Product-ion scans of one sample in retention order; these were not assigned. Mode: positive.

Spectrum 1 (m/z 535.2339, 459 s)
peakList = [(114.016,8.7),(174.029,10.5),(177.143,8.3),(193.100,8.5),(210.108,9.3),(248.051,8.9),(251.107,8.5),(251.991,7.9),(297.187,8.3),(309.173,7.9),(324.098,12.0),(325.348,8.9),(330.733,8.5),(331.207,7.9),(350.138,8.9),(405.162,8.3),(406.232,8.9),(425.062,8.3),(431.930,8.5),(433.196,19.7),(435.252,13.2),(447.213,13.0),(448.230,8.1),(455.025,8.9),(459.208,8.7),(476.231,8.1),(492.193,8.1),(494.780,8.1),(507.238,16.8),(508.230,18.2),(519.732,9.5),(520.221,9.5),(522.235,10.1),(531.421,11.4),(533.392,16.0),(535.232,100.0)]

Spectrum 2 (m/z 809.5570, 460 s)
peakList = [(105.069,3.0),(189.045,3.0),(226.954,5.1),(253.050,2.8),(265.198,2.7),(355.203,3.2),(363.302,2.9),(366.137,2.8),(444.180,2.8),(480.100,2.9),(509.088,2.9),(523.254,2.7),(539.283,3.2),(546.371,2.9),(581.469,2.7),(589.487,2.9),(628.498,2.9),(661.225,3.1),(673.963,2.9),(709.459,2.9),(709.762,3.5),(722.474,3.1),(748.696,2.7),(760.790,3.1),(792.408,3.2),(793.406,2.7),(795.560,3.8),(803.912,2.9),(805.598,3.7),(806.380,3.5),(806.506,3.2),(807.083,4.2),(807.440,3.5),(807.512,4.1),(807.799,3.0),(809.558,100.0)]

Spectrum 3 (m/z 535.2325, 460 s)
peakList = [(131.083,7.7),(136.111,6.0),(141.036,7.7),(209.033,5.8),(245.188,6.0),(258.116,7.4),(264.971,6.1),(271.277,7.6),(327.210,5.7),(348.160,6.0),(405.209,6.1),(433.221,5.7),(436.256,9.7),(437.240,6.0),(437.777,8.4),(438.711,5.8),(447.235,11.6),(448.225,17.7),(449.226,7.3),(463.248,8.0),(476.222,15.0),(478.248,6.1),(479.232,7.3),(483.468,6.0),(489.464,6.8),(492.216,9.7),(507.237,12.8),(508.236,13.5),(509.246,5.8),(514.184,8.0),(515.358,6.7),(521.253,6.8),(532.379,6.7),(533.276,7.7),(533.374,11.9),(535.233,100.0)]

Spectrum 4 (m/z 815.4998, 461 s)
peakList = [(139.074,43.9),(147.113,57.0),(178.114,51.4),(191.144,46.7),(222.150,42.1),(244.021,48.6),(259.202,58.9),(285.226,45.8),(304.224,47.7),(313.284,96.2),(322.143,44.8),(333.248,47.7),(346.221,58.0),(353.267,43.0),(394.078,55.1),(428.232,44.8),(466.251,44.8),(497.431,53.3),(505.099,47.7),(542.331,93.5),(543.321,61.7),(551.384,47.7),(559.611,43.9),(571.541,69.1),(589.485,100.0),(661.676,44.8),(665.218,47.7),(736.558,44.8),(759.276,49.5),(767.795,48.6),(811.569,56.1),(812.557,72.0),(812.853,44.8),(813.259,49.5),(813.520,57.0),(815.488,82.2)]

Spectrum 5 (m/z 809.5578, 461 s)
peakList = [(118.083,1.5),(133.084,2.0),(191.056,1.9),(194.160,1.5),(235.146,1.7),(257.189,2.1),(294.937,1.7),(330.314,1.5),(338.103,1.6),(408.268,1.5),(418.376,1.8),(447.163,1.5),(464.143,1.5),(483.328,1.5),(502.352,1.5),(505.086,1.6),(580.006,1.6),(589.477,2.5),(595.178,1.6),(595.484,1.6),(624.926,1.5),(651.461,1.7),(701.156,1.6),(734.372,1.6),(780.498,1.6),(791.551,2.1),(801.888,2.0),(802.846,1.6),(805.601,3.1),(806.117,3.1),(807.148,1.6),(807.589,1.9),(807.747,1.6),(809.558,100.0)]

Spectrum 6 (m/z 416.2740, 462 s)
peakList = [(103.012,8.9),(116.035,12.1),(201.059,8.9),(235.091,6.6),(282.942,6.8),(340.214,7.2),(350.895,7.7),(372.173,9.2),(377.164,9.4),(382.077,7.7),(387.030,7.7),(390.003,8.9),(394.789,7.5),(402.203,8.7),(413.245,4.9),(413.315,6.8),(413.768,7.0),(414.294,7.0),(416.275,100.0)]

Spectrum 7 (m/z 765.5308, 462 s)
peakList = [(170.074,8.1),(175.117,7.6),(199.106,7.6),(209.013,7.0),(226.118,6.5),(236.090,6.8),(275.192,6.3),(290.046,6.3),(294.958,8.4),(313.091,6.5),(313.272,7.3),(325.298,6.6),(355.848,6.6),(377.102,6.2),(423.164,9.0),(429.423,7.0),(430.909,6.3),(437.103,7.7),(454.283,6.6),(458.215,8.8),(461.095,8.1),(463.098,6.8),(463.329,6.6),(585.469,12.3),(587.464,6.5),(655.847,7.0),(694.097,6.2),(729.456,7.1),(732.216,7.0),(754.398,7.0),(760.950,6.3),(762.021,7.1),(762.279,6.3),(762.548,7.9),(763.524,6.3),(765.533,100.0)]

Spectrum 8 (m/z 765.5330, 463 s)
peakList = [(123.092,1.5),(133.070,1.3),(137.975,1.4),(155.112,1.3),(158.956,1.3),(158.973,1.5),(165.091,1.2),(237.134,1.4),(274.196,1.2),(315.307,1.4),(414.214,1.3),(423.316,1.6),(432.104,1.3),(457.334,1.2),(496.003,1.1),(544.810,1.4),(546.307,1.2),(560.887,1.7),(575.209,1.3),(585.238,1.4),(598.144,1.2),(602.083,1.3),(603.652,1.4),(636.587,1.2),(680.213,1.5),(727.169,1.3),(739.484,1.3),(755.185,1.2),(761.579,3.4),(762.349,1.3),(762.437,1.6),(763.104,1.6),(763.172,2.3),(763.527,1.4),(765.533,100.0)]

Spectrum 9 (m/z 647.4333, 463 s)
peakList = [(110.953,6.9),(129.092,6.9),(133.087,8.9),(143.083,7.7),(149.133,7.4),(157.109,10.3),(158.963,7.2),(189.048,7.4),(193.925,6.9),(207.101,9.2),(221.136,7.6),(229.151,8.9),(246.105,6.9),(275.281,7.7),(298.225,7.4),(311.108,25.0),(312.110,7.4),(315.109,7.1),(340.137,6.9),(341.115,8.2),(343.073,9.3),(347.067,15.5),(359.375,7.9),(456.776,7.2),(462.186,7.6),(487.478,8.9),(488.476,8.2),(514.726,8.9),(575.147,7.1),(615.156,11.1),(629.352,8.1),(644.286,14.2),(644.400,10.1),(645.149,12.4),(645.714,8.2),(647.436,100.0)]

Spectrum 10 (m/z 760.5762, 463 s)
peakList = [(133.098,24.3),(149.133,20.2),(152.015,19.8),(173.119,18.1),(194.113,25.1),(220.991,21.0),(228.038,18.5),(282.082,20.6),(286.104,17.7),(313.285,22.2),(324.928,18.9),(361.169,20.6),(401.222,17.3),(416.079,17.3),(417.127,19.8),(420.295,19.8),(424.878,18.5),(426.421,20.6),(448.161,17.7),(450.418,19.3),(458.105,21.8),(468.277,20.2),(489.222,20.2),(561.416,17.7),(580.294,23.9),(589.415,20.2),(611.019,22.2),(639.840,18.1),(692.331,20.2),(726.184,17.7),(729.656,21.0),(748.767,19.3),(757.346,24.3),(757.386,22.2),(759.030,37.0),(760.572,100.0)]

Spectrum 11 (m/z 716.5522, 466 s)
peakList = [(108.960,29.3),(119.086,22.8),(157.107,27.7),(168.099,29.3),(177.117,30.4),(179.064,29.9),(201.028,23.9),(220.125,25.5),(235.003,28.3),(244.071,23.4),(249.961,28.3),(251.158,24.5),(285.247,28.8),(328.147,22.8),(352.023,32.6),(380.119,22.8),(382.163,27.2),(387.226,23.4),(392.823,23.9),(398.221,25.5),(411.064,23.4),(430.149,23.9),(430.913,26.6),(441.224,31.5),(518.743,26.1),(651.411,22.8),(681.138,27.2),(690.792,29.3),(693.567,33.2),(698.266,27.7),(699.355,26.6),(713.010,32.6),(713.088,23.9),(713.393,35.3),(714.071,37.0),(716.552,100.0)]

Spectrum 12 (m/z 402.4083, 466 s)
peakList = [(126.977,8.9),(131.080,8.3),(135.050,8.3),(162.991,7.2),(170.196,8.3),(183.029,10.6),(184.208,14.1),(184.235,11.4),(185.207,16.6),(191.086,7.5),(193.092,11.2),(205.226,8.9),(220.942,7.9),(263.151,8.7),(276.121,9.5),(277.180,8.7),(293.200,9.7),(310.349,23.0),(311.345,9.9),(319.747,9.1),(325.280,7.9),(326.071,13.9),(329.074,9.1),(344.239,10.6),(364.031,9.5),(364.186,9.5),(383.276,9.5),(399.322,8.7),(399.792,9.5),(400.246,9.7),(400.306,5.8),(402.410,100.0)]

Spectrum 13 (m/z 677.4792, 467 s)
peakList = [(161.095,3.7),(164.889,3.6),(172.990,3.5),(176.003,3.2),(177.033,4.1),(193.105,3.3),(198.068,3.1),(204.916,4.1),(207.072,3.5),(251.085,3.5),(264.046,4.2),(305.201,3.7),(344.180,4.4),(345.077,3.2),(365.285,3.2),(366.092,4.4),(374.084,3.5),(420.201,3.3),(470.265,4.3),(486.281,3.2),(495.347,3.3),(530.000,3.5),(535.245,3.3),(581.728,3.4),(603.070,3.4),(631.106,3.8),(642.195,3.3),(642.244,3.7),(652.020,3.3),(655.425,4.3),(658.082,3.8),(670.634,3.4),(674.106,4.2),(675.092,4.6),(675.129,7.1),(677.480,100.0)]

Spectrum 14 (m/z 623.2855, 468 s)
peakList = [(115.057,9.8),(120.085,10.8),(131.087,12.1),(133.084,19.5),(158.053,9.1),(211.260,13.6),(248.202,9.6),(278.145,10.6),(291.163,9.8),(313.104,10.8),(316.166,11.0),(326.102,9.6),(350.086,9.6),(387.872,10.6),(412.150,10.0),(415.134,12.7),(443.451,10.4),(445.359,9.1),(479.237,9.6),(517.255,14.2),(521.344,9.6),(536.102,10.4),(561.247,71.1),(562.253,29.3),(563.114,10.2),(563.258,20.8),(591.876,11.9),(606.450,16.3),(619.422,16.1),(619.926,10.2),(620.435,10.8),(621.193,27.0),(621.274,11.9),(621.438,14.6),(621.518,11.5),(623.281,100.0)]

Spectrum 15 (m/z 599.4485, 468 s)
peakList = [(158.103,23.7),(174.126,24.2),(197.092,21.7),(265.159,22.2),(282.282,65.7),(282.313,19.7),(284.058,22.2),(287.186,20.7),(294.248,21.2),(309.145,16.2),(311.291,20.7),(334.275,22.2),(352.153,22.2),(352.253,19.2),(357.156,18.2),(371.235,22.7),(413.121,21.2),(430.909,17.7),(466.208,23.2),(477.726,18.7),(481.212,30.3),(492.185,21.2),(494.236,32.3),(505.350,18.7),(553.241,18.2),(554.173,20.7),(565.245,25.8),(578.516,20.2),(582.536,29.3),(593.257,22.7),(593.616,25.8),(595.397,23.7),(596.247,23.7),(596.480,20.2),(597.424,18.7),(599.450,100.0)]

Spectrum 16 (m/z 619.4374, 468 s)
peakList = [(123.939,15.0),(143.846,21.0),(174.126,18.3),(215.122,14.2),(217.056,14.6),(235.042,19.5),(261.140,16.1),(274.226,23.6),(280.877,16.9),(306.241,16.1),(313.105,16.1),(313.271,16.1),(315.142,16.5),(323.817,14.6),(325.151,17.6),(337.131,19.1),(346.036,15.7),(350.083,17.2),(354.034,15.7),(402.163,16.9),(454.028,16.1),(459.392,18.3),(486.848,17.2),(516.230,17.2),(516.488,20.6),(533.318,14.6),(561.250,100.0),(562.259,18.7),(563.270,16.5),(582.088,14.6),(585.218,16.1),(611.206,16.9),(616.388,18.0),(617.177,15.4),(617.406,36.0),(619.439,92.5)]

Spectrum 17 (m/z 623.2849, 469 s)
peakList = [(135.048,4.9),(159.116,5.1),(177.114,5.1),(193.097,6.3),(220.226,4.9),(251.044,5.5),(278.205,7.6),(363.287,5.5),(425.239,4.9),(447.736,5.2),(460.210,6.4),(464.229,5.2),(473.230,7.8),(486.238,5.0),(488.217,4.9),(488.251,6.5),(489.273,8.8),(517.251,6.8),(533.272,5.0),(534.259,6.7),(536.218,5.0),(561.250,56.0),(562.252,30.1),(563.254,7.7),(564.258,5.2),(583.881,5.5),(586.254,5.8),(591.751,5.2),(596.165,5.5),(597.419,5.1),(609.225,5.7),(620.383,7.0),(621.198,8.8),(621.395,7.6),(621.451,6.8),(623.285,100.0)]

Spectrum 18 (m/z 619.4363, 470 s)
peakList = [(121.104,11.8),(142.938,9.0),(209.992,10.4),(240.150,10.9),(313.289,9.5),(320.278,9.5),(330.245,11.6),(363.287,10.0),(371.151,10.7),(386.087,10.7),(421.169,9.3),(449.220,9.5),(461.237,10.0),(488.223,11.1),(493.221,9.3),(517.260,9.5),(518.585,11.3),(522.599,9.5),(533.255,12.0),(545.245,10.2),(561.245,70.4),(562.276,14.4),(569.091,12.5),(573.238,13.7),(587.262,9.3),(599.298,9.5),(605.274,9.7),(611.245,10.9),(615.455,9.3),(616.601,9.5),(616.754,12.5),(617.278,9.5),(617.332,10.7),(617.384,11.1),(617.423,26.6),(619.439,100.0)]

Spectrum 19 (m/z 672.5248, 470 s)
peakList = [(131.090,21.1),(133.082,38.1),(145.044,20.2),(150.053,17.8),(151.113,22.3),(158.963,20.6),(184.095,17.8),(219.072,17.4),(232.213,21.9),(268.013,17.8),(286.091,20.2),(329.320,20.2),(333.090,20.2),(339.224,21.5),(344.158,22.3),(344.327,24.7),(351.152,19.8),(365.338,21.5),(373.080,17.4),(396.151,17.4),(400.394,38.9),(402.411,22.3),(414.428,21.5),(420.100,19.0),(500.356,19.0),(514.275,17.8),(533.263,17.8),(587.315,19.4),(590.493,17.8),(618.441,21.1),(630.741,20.6),(643.178,20.6),(655.502,30.8),(656.509,17.8),(670.501,33.6),(672.525,100.0)]

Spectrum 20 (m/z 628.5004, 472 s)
peakList = [(117.056,19.4),(133.082,17.4),(147.026,21.7),(165.088,16.2),(197.094,17.0),(197.234,20.9),(221.015,20.9),(256.969,20.6),(274.051,22.9),(281.100,17.4),(291.166,24.5),(292.250,21.3),(310.238,17.8),(317.122,17.4),(356.915,23.7),(368.781,19.4),(393.829,18.6),(405.046,22.1),(424.896,28.9),(437.220,17.4),(457.312,18.6),(463.316,19.8),(519.006,17.8),(553.199,20.6),(555.743,24.9),(564.254,17.4),(568.170,17.0),(584.193,20.9),(589.018,18.6),(591.237,17.4),(597.273,18.6),(613.480,16.6),(616.917,26.1),(625.219,19.4),(625.404,19.0),(628.495,100.0)]

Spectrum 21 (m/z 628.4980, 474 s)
peakList = [(119.084,20.7),(135.003,27.5),(145.099,21.2),(174.084,23.3),(190.127,22.3),(194.069,23.8),(200.958,24.4),(221.130,22.8),(237.143,27.0),(237.220,22.8),(241.262,22.3),(294.244,23.3),(309.184,20.7),(318.993,20.7),(319.149,21.8),(347.110,21.8),(356.908,20.7),(370.353,23.8),(373.189,23.8),(377.114,24.4),(386.349,22.3),(396.087,22.3),(397.272,24.9),(417.155,21.8),(445.368,20.7),(463.196,24.4),(463.372,23.3),(493.258,27.0),(545.386,22.3),(582.270,20.7),(593.155,22.8),(611.474,45.1),(614.483,22.3),(616.313,21.2),(626.281,31.6),(628.495,100.0)]

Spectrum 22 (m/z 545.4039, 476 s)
peakList = [(93.056,4.5),(111.117,3.9),(137.065,3.6),(142.940,4.5),(162.019,3.6),(176.881,4.2),(179.186,6.1),(191.177,3.9),(206.190,11.4),(210.099,4.3),(233.203,4.2),(233.228,4.2),(261.031,4.6),(295.677,5.2),(296.313,3.7),(313.194,4.5),(348.257,4.5),(379.395,4.6),(397.928,4.5),(414.980,3.9),(435.150,4.5),(450.094,3.8),(455.803,3.6),(477.229,3.6),(478.031,4.4),(481.252,5.1),(484.300,3.9),(488.510,5.0),(498.990,5.5),(509.803,4.4),(517.760,3.7),(525.419,3.7),(534.335,5.9),(545.401,100.0)]

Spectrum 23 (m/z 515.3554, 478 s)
peakList = [(145.056,11.4),(163.904,7.9),(165.987,9.1),(188.102,10.8),(195.071,7.9),(207.204,8.3),(224.974,8.7),(246.221,9.1),(256.909,7.7),(261.082,7.1),(263.270,9.6),(302.256,7.1),(303.215,9.1),(363.128,7.3),(414.388,9.6),(441.308,7.1),(471.241,7.9),(477.198,5.9),(478.118,7.9),(498.239,8.5),(507.204,6.1),(515.354,100.0)]

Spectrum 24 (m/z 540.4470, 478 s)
peakList = [(111.962,25.3),(127.152,32.2),(130.068,33.9),(131.069,25.9),(133.085,24.1),(134.089,29.3),(142.938,32.2),(151.152,27.0),(155.169,24.1),(181.192,35.1),(193.031,29.9),(206.189,49.4),(211.168,29.3),(215.006,27.0),(224.130,27.0),(232.205,63.8),(234.223,98.8),(285.279,36.8),(315.279,27.6),(318.162,25.3),(329.027,25.9),(329.293,33.3),(346.054,26.4),(347.199,24.1),(378.170,24.7),(433.180,25.9),(480.475,24.7),(487.705,25.9),(489.497,26.4),(498.483,36.2),(507.294,36.8),(523.423,63.8),(524.429,71.8),(535.881,25.9),(538.282,45.4),(540.451,100.0)]

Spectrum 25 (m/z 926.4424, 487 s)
peakList = [(158.101,6.4),(173.072,5.3),(190.092,5.1),(232.189,5.0),(241.135,6.4),(247.917,5.5),(279.149,5.7),(289.156,5.1),(319.164,5.0),(329.013,5.0),(333.076,5.5),(362.082,5.3),(397.337,5.5),(429.234,5.0),(445.860,5.3),(470.157,5.3),(527.241,5.3),(537.057,5.7),(555.233,5.8),(583.160,5.7),(651.294,6.3),(668.482,5.8),(685.337,5.8),(737.386,5.7),(767.090,5.6),(782.351,5.2),(789.991,6.5),(790.138,5.7),(882.460,5.1),(909.463,6.9),(922.008,100.0),(923.010,57.5),(923.215,5.2),(923.521,8.1),(924.013,18.4),(926.431,6.8)]

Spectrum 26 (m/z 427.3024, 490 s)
peakList = [(100.998,6.0),(139.027,5.1),(147.101,5.6),(154.941,5.8),(158.965,13.5),(208.148,5.5),(213.930,5.1),(219.099,6.0),(224.136,5.2),(226.951,9.7),(227.056,5.5),(241.049,5.7),(281.912,6.7),(288.921,9.2),(305.107,5.3),(306.147,7.6),(311.295,5.5),(339.224,5.2),(344.220,5.5),(367.193,7.0),(369.294,5.6),(375.049,7.7),(384.181,6.0),(385.175,8.0),(385.247,6.3),(385.747,7.2),(391.692,7.5),(393.691,6.6),(397.265,5.7),(408.201,6.8),(411.250,5.7),(415.243,5.2),(424.214,5.7),(424.759,5.2),(425.286,7.7),(427.304,100.0)]

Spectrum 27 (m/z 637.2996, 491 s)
peakList = [(117.075,2.2),(128.067,2.1),(226.948,5.4),(267.134,2.1),(283.177,2.1),(288.929,2.5),(382.120,2.5),(400.278,2.1),(423.194,2.5),(424.886,2.5),(434.237,2.1),(438.257,2.3),(493.515,2.1),(504.706,2.2),(505.256,2.5),(517.259,3.2),(519.279,2.1),(529.551,2.4),(547.270,2.8),(561.249,21.6),(562.255,9.3),(563.262,5.2),(564.270,2.6),(577.861,2.4),(586.920,2.5),(592.875,2.2),(595.198,2.2),(612.452,2.8),(617.291,3.9),(627.875,2.4),(633.438,2.4),(633.819,2.3),(634.256,4.9),(635.184,2.6),(635.431,3.2),(637.299,100.0)]

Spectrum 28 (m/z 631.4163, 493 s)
peakList = [(121.099,3.5),(145.102,3.5),(209.229,4.0),(265.211,4.8),(288.924,4.1),(314.276,3.6),(317.190,3.8),(362.923,4.6),(368.717,3.7),(406.184,3.8),(409.235,3.6),(444.302,4.4),(457.777,4.0),(468.392,3.9),(492.887,3.7),(495.227,3.7),(535.292,3.7),(552.839,4.2),(565.120,3.6),(583.174,3.5),(586.847,3.6),(587.247,4.0),(592.051,3.7),(595.166,3.5),(597.181,3.7),(608.837,4.0),(610.478,4.0),(611.703,6.3),(614.779,4.0),(620.258,3.9),(626.953,4.0),(628.422,3.9),(628.484,4.1),(629.063,3.6),(629.480,3.7),(631.417,100.0)]

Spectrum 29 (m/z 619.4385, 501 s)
peakList = [(154.078,40.8),(215.041,44.2),(237.140,42.5),(239.959,44.2),(276.928,44.2),(292.005,36.7),(322.400,39.2),(425.920,41.7),(430.219,45.8),(435.241,40.8),(457.248,46.7),(460.211,36.7),(475.216,59.2),(476.252,78.3),(481.221,41.7),(485.229,50.0),(486.202,76.7),(500.213,40.0),(503.247,61.7),(504.214,37.5),(515.238,58.3),(521.275,41.7),(531.240,87.5),(534.228,39.2),(548.262,37.5),(550.254,100.0),(551.262,69.2),(552.270,40.8),(554.473,44.2),(559.230,53.3),(580.509,41.7),(605.275,48.3),(606.241,42.5),(616.336,39.2),(617.420,44.2),(619.443,74.2)]

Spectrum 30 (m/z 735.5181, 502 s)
peakList = [(101.016,9.3),(131.080,10.8),(138.980,16.7),(143.080,9.3),(152.152,9.5),(166.087,9.9),(204.019,9.5),(216.057,11.0),(220.084,10.6),(226.954,12.1),(229.148,10.1),(302.294,9.5),(348.290,11.5),(357.231,9.5),(371.166,13.2),(379.258,10.1),(388.396,10.4),(397.225,9.7),(426.310,9.9),(426.405,29.3),(428.420,33.3),(429.422,30.2),(525.277,9.7),(526.304,9.7),(534.891,9.7),(574.475,9.9),(661.292,11.2),(690.509,12.3),(731.438,17.4),(732.400,11.0),(732.477,12.3),(733.100,12.8),(733.138,11.5),(733.196,9.9),(733.472,13.4),(735.519,100.0)]

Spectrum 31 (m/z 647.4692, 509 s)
peakList = [(141.966,5.8),(158.963,5.9),(183.137,6.3),(194.088,5.2),(215.160,6.2),(226.942,5.5),(302.096,5.2),(314.230,5.3),(329.128,5.2),(345.162,6.2),(356.288,5.5),(371.220,5.2),(374.375,5.8),(379.021,5.2),(389.394,5.2),(395.240,5.3),(401.253,5.5),(477.239,5.5),(477.556,6.3),(501.233,6.4),(513.376,7.8),(524.119,5.6),(543.134,5.3),(550.244,6.9),(562.251,5.2),(578.507,7.8),(626.359,5.3),(627.173,6.1),(630.398,6.1),(633.322,5.7),(633.492,5.8),(644.416,5.9),(645.287,5.8),(645.414,12.4),(645.483,7.5),(647.467,100.0)]

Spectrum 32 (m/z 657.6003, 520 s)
peakList = [(80.893,5.9),(111.081,7.0),(111.118,5.5),(113.093,6.2),(113.136,6.3),(122.100,6.5),(139.121,5.5),(143.108,11.2),(149.135,9.0),(153.134,5.3),(177.167,5.6),(185.155,9.4),(189.080,6.0),(191.174,10.2),(199.167,10.0),(200.172,6.1),(213.185,19.4),(229.139,5.9),(237.220,8.1),(241.214,15.6),(255.294,5.5),(273.116,5.4),(275.274,8.9),(293.287,33.9),(294.101,5.9),(296.108,6.5),(311.296,100.0),(312.296,20.5),(313.298,10.4),(320.142,5.9),(329.125,6.0),(347.188,6.2),(351.287,6.4),(495.765,6.1),(552.268,5.3),(582.213,6.2)]

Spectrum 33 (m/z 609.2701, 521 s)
peakList = [(121.099,10.2),(137.132,12.0),(225.230,10.2),(234.218,8.9),(237.214,10.7),(251.123,9.1),(266.146,12.6),(277.220,9.4),(284.102,9.8),(286.252,9.8),(293.211,11.1),(357.198,10.7),(421.234,10.9),(435.213,10.4),(455.229,9.8),(463.212,49.6),(464.216,9.6),(470.122,10.7),(477.228,15.0),(478.231,11.1),(490.226,11.1),(499.257,12.8),(533.270,10.2),(536.246,9.1),(550.263,32.8),(551.255,24.8),(564.347,9.6),(565.545,11.1),(566.132,10.4),(569.286,10.2),(606.271,10.2),(606.438,14.3),(606.545,20.7),(607.142,11.1),(607.242,15.2),(609.267,100.0)]

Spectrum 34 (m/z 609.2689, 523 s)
peakList = [(187.115,8.1),(256.061,7.3),(272.084,7.8),(274.984,7.8),(280.215,7.6),(286.152,7.6),(295.191,7.1),(299.171,10.7),(311.163,7.6),(313.282,7.3),(339.807,7.1),(372.206,7.1),(419.663,7.3),(435.216,16.1),(450.229,11.7),(462.297,9.5),(464.199,7.6),(477.223,17.4),(478.242,12.5),(492.264,8.5),(493.214,7.3),(513.228,8.8),(521.236,9.0),(522.229,12.5),(532.060,8.1),(535.226,11.7),(536.231,11.5),(550.257,36.2),(551.269,25.7),(571.278,8.0),(606.155,7.4),(606.380,10.0),(607.249,9.3),(607.271,17.4),(607.521,8.6),(609.270,100.0)]

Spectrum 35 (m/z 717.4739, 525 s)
peakList = [(107.955,4.1),(119.071,4.7),(125.060,4.0),(175.030,4.1),(185.157,4.5),(194.047,4.0),(238.116,4.2),(265.156,4.3),(270.154,4.5),(286.246,4.3),(301.217,8.1),(354.023,5.1),(367.159,4.1),(374.275,4.9),(395.767,4.4),(412.381,4.3),(413.356,4.5),(424.230,6.0),(457.326,4.0),(459.328,4.0),(505.332,5.8),(571.397,5.6),(578.520,4.0),(614.113,4.4),(647.407,4.3),(657.312,4.0),(657.751,4.3),(664.757,4.3),(674.945,4.4),(713.444,5.5),(714.883,4.6),(715.380,6.0),(715.423,4.7),(715.486,7.1),(715.832,4.8),(717.474,100.0)]

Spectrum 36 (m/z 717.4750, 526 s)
peakList = [(130.050,4.3),(139.090,4.5),(139.121,3.3),(154.087,3.7),(180.056,4.3),(193.108,4.5),(203.043,3.2),(266.224,3.6),(285.243,3.2),(301.224,4.6),(307.172,3.2),(313.113,3.2),(369.198,6.3),(376.307,3.2),(414.414,6.5),(422.306,3.2),(429.398,3.2),(450.247,3.7),(505.337,3.7),(515.246,3.3),(522.258,3.4),(582.761,3.7),(648.408,4.5),(658.409,3.2),(680.957,3.2),(705.887,3.5),(713.393,3.2),(714.312,3.4),(714.409,5.1),(714.479,4.1),(715.261,4.5),(715.373,3.6),(715.422,4.7),(715.486,4.4),(715.552,3.9),(717.475,100.0)]

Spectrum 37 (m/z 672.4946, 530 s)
peakList = [(147.118,37.8),(158.973,38.6),(168.096,39.5),(177.088,32.8),(184.138,32.8),(191.092,47.1),(191.163,32.8),(201.099,33.6),(226.948,40.3),(267.179,37.8),(304.273,42.8),(310.873,50.4),(321.087,37.0),(330.238,34.4),(357.292,35.3),(368.113,46.2),(373.167,37.0),(400.389,89.1),(401.399,69.7),(402.406,42.8),(403.409,100.0),(404.405,34.4),(445.788,33.6),(467.894,36.1),(519.687,37.0),(532.482,42.0),(539.952,33.6),(549.260,37.8),(551.197,40.3),(587.266,34.4),(607.806,33.6),(657.495,34.4),(665.157,33.6),(670.462,94.1),(670.959,63.0),(672.490,99.2)]

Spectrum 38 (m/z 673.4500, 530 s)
peakList = [(119.088,4.8),(128.067,4.3),(133.103,4.4),(165.060,4.2),(220.929,4.7),(226.952,5.5),(264.269,4.2),(277.160,4.3),(287.149,5.0),(360.859,4.2),(398.380,4.4),(399.159,4.3),(400.395,9.2),(401.394,6.9),(402.408,5.3),(403.229,5.0),(415.117,4.3),(421.324,4.1),(463.273,4.2),(465.070,4.0),(548.253,4.3),(571.763,3.9),(572.077,4.1),(590.662,4.2),(599.746,3.9),(609.277,4.7),(609.903,4.1),(662.670,4.6),(668.199,4.3),(670.300,4.0),(670.346,4.0),(670.457,19.3),(670.954,11.2),(671.360,7.1),(671.472,10.4),(673.450,100.0)]

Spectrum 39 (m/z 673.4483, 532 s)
peakList = [(62.016,7.3),(109.101,9.0),(135.101,8.1),(158.964,9.0),(183.070,7.9),(260.205,8.1),(290.240,7.3),(295.259,7.3),(314.283,7.3),(347.158,9.3),(400.399,29.5),(401.944,12.1),(402.405,8.8),(403.404,20.3),(414.398,8.4),(438.194,7.3),(460.745,7.5),(507.235,8.8),(513.305,7.3),(533.419,8.1),(533.456,8.1),(535.153,9.7),(551.267,7.5),(572.191,9.2),(604.533,7.3),(605.414,8.4),(626.370,8.1),(641.201,7.3),(660.724,9.9),(669.398,7.7),(669.498,7.5),(670.401,9.7),(670.952,17.2),(671.490,13.4),(671.537,8.2),(673.450,100.0)]

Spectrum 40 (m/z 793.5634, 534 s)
peakList = [(158.968,12.0),(194.100,9.5),(197.981,9.3),(227.948,11.3),(236.910,11.6),(279.125,9.7),(305.176,9.3),(313.264,10.7),(337.171,12.3),(388.974,11.6),(402.413,14.8),(405.427,11.6),(416.262,9.3),(430.930,13.0),(448.448,10.7),(451.401,9.3),(452.423,9.3),(453.350,11.1),(465.244,9.3),(466.238,10.9),(538.580,11.1),(563.319,10.0),(584.463,9.5),(587.464,10.2),(691.666,9.7),(752.803,11.8),(761.642,12.7),(779.042,12.7),(783.164,10.9),(789.423,10.2),(789.482,9.5),(790.326,9.7),(790.390,10.4),(790.433,10.2),(791.544,13.0),(793.565,100.0)]

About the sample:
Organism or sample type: Cyanobacteria
Acquired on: maXis
Study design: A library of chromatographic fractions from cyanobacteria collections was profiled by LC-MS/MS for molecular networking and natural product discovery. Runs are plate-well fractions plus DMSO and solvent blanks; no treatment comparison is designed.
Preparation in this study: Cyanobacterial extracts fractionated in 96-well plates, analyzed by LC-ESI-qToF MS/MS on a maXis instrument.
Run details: method: LC-ESI-qToF MS/MS, maXis
Title: Cyanobacteria
